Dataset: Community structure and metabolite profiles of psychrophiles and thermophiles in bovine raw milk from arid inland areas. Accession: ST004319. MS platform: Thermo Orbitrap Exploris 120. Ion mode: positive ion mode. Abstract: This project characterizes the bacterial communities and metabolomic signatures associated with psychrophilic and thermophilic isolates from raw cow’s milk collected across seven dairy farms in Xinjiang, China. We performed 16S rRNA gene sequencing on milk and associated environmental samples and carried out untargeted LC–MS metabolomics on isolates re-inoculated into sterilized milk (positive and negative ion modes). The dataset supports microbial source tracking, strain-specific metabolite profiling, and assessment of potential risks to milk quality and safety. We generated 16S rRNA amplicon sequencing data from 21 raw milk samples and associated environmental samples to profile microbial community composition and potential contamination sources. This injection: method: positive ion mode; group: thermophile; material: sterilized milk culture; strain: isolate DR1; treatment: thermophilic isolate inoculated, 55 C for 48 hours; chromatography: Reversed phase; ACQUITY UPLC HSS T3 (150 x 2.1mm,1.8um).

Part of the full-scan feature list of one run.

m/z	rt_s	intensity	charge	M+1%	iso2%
290.233	53	1.5e5	-	-	-
290.086	53	1.3e5	-	-	-
261.095	53	1.1e5	-	-	-
565.362	53	8.8e4	1	31	41
352.125	53	7.5e4	-	-	-
306.082	53	6.7e4	-	-	-
273.218	53	5.9e4	-	-	-
268.105	53	2.5e5	-	-	-
174.957	53	1.4e5	-	-	-
166.098	53	7.7e4	-	-	-
519.140	53	6.0e4	-	-	-
252.110	53	2.0e5	-	-	-
133.931	53	7.4e4	-	-	-
180.066	53	6.2e4	-	-	-
149.941	54	3.8e5	-	-	-
394.135	54	1.5e5	-	-	-
165.114	54	8.2e4	-	-	-
170.961	54	7.9e4	-	-	-
178.950	54	5.9e4	-	-	-
346.223	54	1.6e5	-	-	-
111.020	54	1.4e5	-	-	-
131.930	54	4.6e5	-	-	-
302.197	54	4.0e5	1	17	-
133.927	54	1.7e5	-	-	-
110.009	54	7.4e4	-	-	-
167.013	54	7.4e4	-	-	-
125.987	55	2.1e5	-	-	-
162.949	55	7.4e4	-	-	-
192.139	55	2.4e5	-	-	-
176.953	55	1.2e5	-	-	-
180.959	55	1.0e5	-	-	-
203.976	55	1.0e5	-	-	-
151.097	55	7.7e4	-	-	-
436.343	56	6.6e4	1	29	-
151.938	56	1.2e5	-	-	-
324.218	57	9.0e4	1	23	-
158.949	58	2.0e5	-	-	-
184.003	58	2.0e5	1	6	-
203.971	58	1.4e5	-	-	-
189.968	58	9.3e4	-	-	-
